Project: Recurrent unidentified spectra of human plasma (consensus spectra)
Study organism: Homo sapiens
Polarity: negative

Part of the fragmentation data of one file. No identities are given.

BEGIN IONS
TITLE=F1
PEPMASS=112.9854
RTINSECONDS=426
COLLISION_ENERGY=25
68.9956 100
END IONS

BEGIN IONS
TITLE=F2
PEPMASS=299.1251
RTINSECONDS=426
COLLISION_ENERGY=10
94.9247 1
187.9413 1
209.8306 1
211.8480 1
230.8995 1
230.9556 1
231.8530 2
231.9313 3
231.9669 2
255.8340 1
280.8374 1
281.1141 2
299.1245 100
END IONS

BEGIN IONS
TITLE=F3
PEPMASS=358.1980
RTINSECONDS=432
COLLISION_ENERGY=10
358.1974 100
END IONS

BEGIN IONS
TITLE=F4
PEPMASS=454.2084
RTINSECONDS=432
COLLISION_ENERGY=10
454.2075 100
END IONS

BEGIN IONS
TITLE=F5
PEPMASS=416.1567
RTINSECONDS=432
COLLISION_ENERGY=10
358.1977 33
359.2010 5
416.1562 100
END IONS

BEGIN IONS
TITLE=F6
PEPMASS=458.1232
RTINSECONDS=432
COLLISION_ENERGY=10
96.9598 4
411.1085 12
412.1166 56
413.1199 9
458.1226 100
END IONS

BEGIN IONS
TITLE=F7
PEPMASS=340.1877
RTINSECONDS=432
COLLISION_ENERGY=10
267.8925 1
340.1870 100
END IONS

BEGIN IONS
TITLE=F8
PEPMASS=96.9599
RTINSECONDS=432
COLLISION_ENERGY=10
96.9597 100
END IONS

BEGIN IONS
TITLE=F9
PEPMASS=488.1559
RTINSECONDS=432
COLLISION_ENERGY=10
396.1444 8
442.1499 100
443.1530 16
488.1557 11
END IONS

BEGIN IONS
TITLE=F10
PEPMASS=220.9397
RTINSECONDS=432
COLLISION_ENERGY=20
148.9549 100
220.9395 8
END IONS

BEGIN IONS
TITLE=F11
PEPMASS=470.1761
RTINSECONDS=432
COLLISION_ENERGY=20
88.9885 14
358.1984 100
359.2019 13
380.1806 27
END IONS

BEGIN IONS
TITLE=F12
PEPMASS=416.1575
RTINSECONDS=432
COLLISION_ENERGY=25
358.1983 100
359.2018 17
END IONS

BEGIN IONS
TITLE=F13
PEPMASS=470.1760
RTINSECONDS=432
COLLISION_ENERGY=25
88.9886 15
358.1984 100
359.2017 14
380.1806 31
END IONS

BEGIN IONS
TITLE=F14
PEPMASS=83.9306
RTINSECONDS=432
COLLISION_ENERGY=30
55.0184 1
68.0013 4
81.0340 1
83.9305 100
END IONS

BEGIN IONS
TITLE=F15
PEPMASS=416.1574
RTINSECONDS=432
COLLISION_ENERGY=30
358.1984 100
359.2018 16
END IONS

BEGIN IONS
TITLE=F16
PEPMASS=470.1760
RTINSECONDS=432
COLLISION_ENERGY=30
88.9885 18
235.0704 7
358.1984 100
359.2018 15
380.1806 27
END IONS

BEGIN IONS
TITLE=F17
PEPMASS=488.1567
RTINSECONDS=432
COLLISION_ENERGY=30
335.0929 6
396.1453 100
397.1484 14
END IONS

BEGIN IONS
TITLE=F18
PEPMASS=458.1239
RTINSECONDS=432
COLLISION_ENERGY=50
72.9933 4
83.0504 7
96.9606 27
98.9560 7
99.9263 21
100.9341 34
116.9290 100
117.9288 8
181.9914 5
184.0070 6
187.1089 6
196.0070 6
210.0226 7
210.9445 5
221.9860 4
223.0175 5
224.0024 11
225.0334 6
226.0175 7
235.0179 8
237.0337 5
238.0173 6
239.0125 21
241.0282 22
259.0390 22
263.0494 4
267.0072 7
278.0603 6
279.0799 5
280.0759 6
282.0549 16
284.0707 20
307.0752 9
351.0645 20
364.0954 4
366.1121 6
END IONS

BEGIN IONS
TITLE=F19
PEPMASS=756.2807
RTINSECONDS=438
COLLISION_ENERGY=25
128.0358 11
146.0463 8
167.0468 6
181.0622 5
211.0368 16
226.0362 12
243.0629 22
260.0890 7
283.1416 35
340.0790 100
341.0824 7
357.1052 10
358.0890 18
375.1161 8
397.1842 69
398.1869 6
494.2007 9
512.2114 6
609.2256 25
627.2369 5
738.2689 29
739.2677 9
756.2792 23
END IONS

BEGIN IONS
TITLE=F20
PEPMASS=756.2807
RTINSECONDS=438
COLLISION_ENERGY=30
96.0098 6
114.0203 6
128.0361 32
146.0466 19
167.0467 10
181.0625 14
193.0259 6
194.0941 4
199.0729 6
211.0366 27
225.0521 7
226.0363 24
228.0632 4
229.0472 5
243.0628 36
260.0891 6
265.1310 12
283.1416 84
284.1447 6
322.0682 7
340.0789 100
341.0821 8
357.1054 7
358.0893 10
397.1841 77
398.1877 8
494.1994 6
512.2111 5
609.2266 11
738.2691 8
END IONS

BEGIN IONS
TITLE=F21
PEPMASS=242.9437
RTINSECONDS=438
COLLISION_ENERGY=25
146.9612 100
173.9262 7
174.9561 74
END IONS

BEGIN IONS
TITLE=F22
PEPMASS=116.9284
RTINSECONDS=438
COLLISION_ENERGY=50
99.9255 100
END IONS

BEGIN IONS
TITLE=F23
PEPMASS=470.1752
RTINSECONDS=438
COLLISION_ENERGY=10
88.9874 11
358.1977 100
359.2013 13
380.1797 16
470.1749 95
END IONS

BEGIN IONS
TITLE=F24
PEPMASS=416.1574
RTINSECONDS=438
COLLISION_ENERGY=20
358.1983 100
359.2017 15
416.1571 7
END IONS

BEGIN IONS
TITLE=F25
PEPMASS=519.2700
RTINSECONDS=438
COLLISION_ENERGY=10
178.2341 3
304.9128 4
519.2690 100
END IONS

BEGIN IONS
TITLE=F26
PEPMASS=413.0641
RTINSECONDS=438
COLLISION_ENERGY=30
96.9594 100
127.0506 5
128.0346 39
164.0711 15
164.9264 4
208.9530 13
218.9817 8
257.0926 6
275.1033 14
277.1444 6
293.1139 6
315.0958 4
END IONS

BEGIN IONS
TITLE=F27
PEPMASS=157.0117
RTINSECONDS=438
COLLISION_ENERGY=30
89.0242 100
99.9256 4
END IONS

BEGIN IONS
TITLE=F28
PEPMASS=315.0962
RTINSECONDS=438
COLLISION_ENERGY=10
178.9198 1
219.8449 1
246.8846 1
246.9451 1
268.8678 1
315.0956 100
END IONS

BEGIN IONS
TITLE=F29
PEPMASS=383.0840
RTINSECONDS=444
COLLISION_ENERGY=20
315.0958 100
316.0993 12
337.0782 5
347.0333 4
383.0825 5
END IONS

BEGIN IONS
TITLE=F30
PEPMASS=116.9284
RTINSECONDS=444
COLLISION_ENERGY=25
71.0501 3
99.9256 34
116.9283 100
END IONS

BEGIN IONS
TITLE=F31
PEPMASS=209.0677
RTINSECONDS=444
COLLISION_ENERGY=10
96.9596 2
209.0675 100
END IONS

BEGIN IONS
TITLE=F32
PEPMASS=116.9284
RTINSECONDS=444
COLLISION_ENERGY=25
71.0501 18
74.0245 1
99.9256 33
116.9283 100
END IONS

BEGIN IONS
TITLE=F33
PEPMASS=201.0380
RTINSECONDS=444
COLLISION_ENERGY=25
89.0243 100
END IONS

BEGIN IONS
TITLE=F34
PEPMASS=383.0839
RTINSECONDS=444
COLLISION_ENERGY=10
293.1135 2
315.0957 55
316.0989 5
337.0780 8
383.0831 100
END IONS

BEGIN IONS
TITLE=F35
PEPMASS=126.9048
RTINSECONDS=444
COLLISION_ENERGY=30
83.9306 1
126.9047 100
END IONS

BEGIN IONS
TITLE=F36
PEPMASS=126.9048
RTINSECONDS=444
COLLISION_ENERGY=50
83.9306 1
126.9047 100
END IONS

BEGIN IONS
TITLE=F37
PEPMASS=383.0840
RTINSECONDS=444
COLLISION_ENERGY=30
271.1058 5
297.0854 7
315.0958 100
316.0990 11
END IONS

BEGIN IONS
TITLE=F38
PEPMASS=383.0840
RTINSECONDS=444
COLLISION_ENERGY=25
315.0959 100
316.0993 12
337.0783 4
END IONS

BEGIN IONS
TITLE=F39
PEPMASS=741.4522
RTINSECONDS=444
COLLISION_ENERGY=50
81.0356 13
83.0512 92
85.0417 7
126.0569 7
143.1198 24
151.0884 8
168.1146 4
169.0991 25
170.0833 9
187.1096 100
188.1128 5
212.1413 12
213.0890 14
229.1680 9
230.1517 11
272.2098 7
297.1464 19
298.1896 8
339.2043 7
357.2149 32
382.2463 7
400.2569 15
END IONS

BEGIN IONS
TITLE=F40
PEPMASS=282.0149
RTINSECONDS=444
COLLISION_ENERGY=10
152.9780 3
224.0559 40
225.0591 3
237.8645 4
282.0145 100
END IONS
